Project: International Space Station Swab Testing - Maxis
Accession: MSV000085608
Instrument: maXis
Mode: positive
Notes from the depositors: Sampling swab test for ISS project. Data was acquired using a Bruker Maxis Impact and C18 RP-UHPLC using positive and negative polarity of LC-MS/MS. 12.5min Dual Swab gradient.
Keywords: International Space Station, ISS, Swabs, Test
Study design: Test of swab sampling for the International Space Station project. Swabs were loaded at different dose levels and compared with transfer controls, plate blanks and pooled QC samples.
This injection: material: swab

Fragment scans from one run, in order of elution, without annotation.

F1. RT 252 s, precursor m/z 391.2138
95.0888; 2 / 105.0696; 2 / 109.1020; 2 / 123.0409; 3 / 123.0849; 3 / 125.0985; 4 / 133.1052; 3 / 135.0826; 3
143.0747; 4 / 149.0631; 4 / 153.0949; 3 / 157.0918; 3 / 167.0714; 2 / 175.0797; 3 / 213.1170; 5 / 215.0232; 4
235.0971; 3 / 251.1284; 9 / 258.1385; 17 / 259.1445; 3 / 333.1665; 9 / 373.2024; 20 / 374.2027; 5 / 375.2227; 2
376.2562; 4 / 389.1956; 9 / 389.2567; 67 / 391.2150; 100

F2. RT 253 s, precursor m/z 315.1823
97.0669; 3 / 99.0461; 2 / 105.0705; 3 / 107.0508; 5 / 107.0748; 2 / 123.0854; 2 / 125.0626; 4 / 125.0999; 5
131.0886; 2 / 133.0687; 6 / 149.0643; 4 / 149.0967; 3 / 161.1008; 2 / 163.0764; 3 / 179.0030; 4 / 183.0808; 2
195.1026; 3 / 209.0942; 2 / 209.1230; 2 / 211.0797; 3 / 215.0290; 3 / 219.0838; 2 / 231.0660; 3 / 237.0920; 2
255.1591; 9 / 313.1668; 53 / 313.2240; 2 / 315.1820; 100

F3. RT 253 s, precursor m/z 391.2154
227.1314; 2 / 251.1297; 4 / 258.1390; 2 / 333.1719; 3 / 373.2025; 4 / 374.2061; 3 / 389.2022; 3 / 389.2567; 100
391.2155; 38

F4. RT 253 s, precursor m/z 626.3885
133.0885; 3 / 478.0018; 2 / 479.0031; 3 / 541.0191; 10 / 559.0280; 3 / 622.0402; 3 / 623.0410; 100 / 624.0427; 25

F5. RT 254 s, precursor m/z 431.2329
80.0596; 6 / 87.0474; 8 / 89.0616; 21 / 102.0704; 12 / 107.0887; 6 / 121.0688; 6 / 123.0839; 7 / 125.1015; 7
127.0795; 6 / 131.0862; 7 / 133.0891; 19 / 135.0826; 9 / 167.0730; 6 / 174.0759; 8 / 197.0160; 6 / 208.0780; 10
209.1217; 9 / 215.0222; 12 / 215.1306; 8 / 220.1331; 10 / 227.0577; 7 / 233.0824; 100 / 234.0864; 12 / 247.0332; 7
251.0857; 6 / 385.1880; 7 / 429.1999; 7 / 431.2306; 98

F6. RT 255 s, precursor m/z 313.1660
81.0707; 5 / 93.0725; 8 / 95.0877; 10 / 105.0357; 5 / 107.0861; 11 / 109.0666; 10 / 121.1043; 5 / 123.0828; 8
125.0986; 8 / 127.1129; 10 / 135.0793; 6 / 141.0944; 7 / 149.1004; 7 / 153.0940; 7 / 163.0735; 5 / 163.1117; 7
169.0887; 8 / 175.1534; 6 / 189.1284; 10 / 197.0155; 5 / 207.1054; 6 / 229.0800; 7 / 247.0935; 7 / 255.1629; 5
275.2019; 5 / 293.2343; 5 / 310.2353; 5 / 313.1668; 100

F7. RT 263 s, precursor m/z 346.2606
93.0735; 46 / 99.0816; 48 / 105.0694; 44 / 107.0880; 45 / 109.0671; 53 / 109.1027; 70 / 119.0868; 43 / 123.0809; 100
125.0978; 50 / 127.1118; 64 / 131.0866; 52 / 133.1026; 51 / 137.0984; 64 / 139.0782; 42 / 149.0984; 56 / 153.0928; 55
155.1074; 64 / 165.0914; 51 / 165.1299; 55 / 175.1501; 42 / 189.1268; 45 / 193.1609; 75 / 211.1707; 98 / 215.0267; 58
257.1956; 44 / 275.2043; 44 / 305.1733; 99 / 326.1957; 50

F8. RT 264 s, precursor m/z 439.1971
95.0884; 3 / 107.0873; 4 / 123.0446; 3 / 133.1026; 2 / 135.0814; 4 / 137.0604; 3 / 137.0956; 3 / 139.1130; 3
147.1187; 3 / 149.0199; 2 / 151.0764; 3 / 153.0925; 5 / 181.0855; 4 / 209.0809; 8 / 225.1150; 3 / 231.0966; 3
233.0407; 2 / 233.0799; 55 / 245.0714; 3 / 261.1032; 3 / 263.0838; 3 / 418.2451; 2 / 419.2792; 3 / 436.2428; 6
436.2770; 7 / 437.2529; 28 / 437.2899; 26 / 439.1968; 100

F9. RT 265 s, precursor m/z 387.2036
69.0722; 56 / 93.0707; 58 / 97.0648; 48 / 107.0875; 43 / 121.1008; 41 / 123.0817; 41 / 125.0622; 100 / 125.0984; 74
131.0887; 89 / 135.0811; 38 / 141.0926; 49 / 149.0626; 35 / 149.0992; 37 / 157.0885; 44 / 161.1019; 36 / 163.1131; 62
167.0697; 35 / 171.1027; 46 / 173.0977; 36 / 183.1098; 38 / 197.0123; 35 / 213.1126; 38 / 215.0250; 37 / 245.0705; 34
263.0738; 36 / 273.1126; 37 / 371.2032; 76 / 385.2237; 56

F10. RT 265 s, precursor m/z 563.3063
121.0307; 5 / 123.0838; 6 / 149.0612; 6 / 153.0578; 5 / 233.0817; 18 / 251.1615; 6 / 267.1572; 8 / 291.1221; 13
295.0939; 8 / 295.1599; 5 / 315.1614; 5 / 323.0935; 15 / 324.0977; 5 / 333.1689; 7 / 335.1859; 27 / 336.1878; 6
347.1842; 7 / 349.1993; 7 / 350.2091; 7 / 351.1424; 83 / 351.2146; 13 / 352.1402; 14 / 353.1513; 8 / 355.1228; 12
355.1686; 7 / 561.2870; 7 / 561.3284; 11 / 563.3068; 100

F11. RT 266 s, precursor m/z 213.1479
77.0405; 9 / 95.0509; 5 / 105.0352; 100 / 106.0387; 13 / 107.0872; 2 / 119.0869; 2 / 137.0965; 3 / 149.0612; 32
150.0647; 6

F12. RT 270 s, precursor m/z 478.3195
105.0353; 24 / 163.0769; 100 / 164.0805; 10 / 165.0820; 2 / 197.0139; 2 / 239.1285; 6 / 261.1100; 8 / 460.3077; 5
478.3197; 37
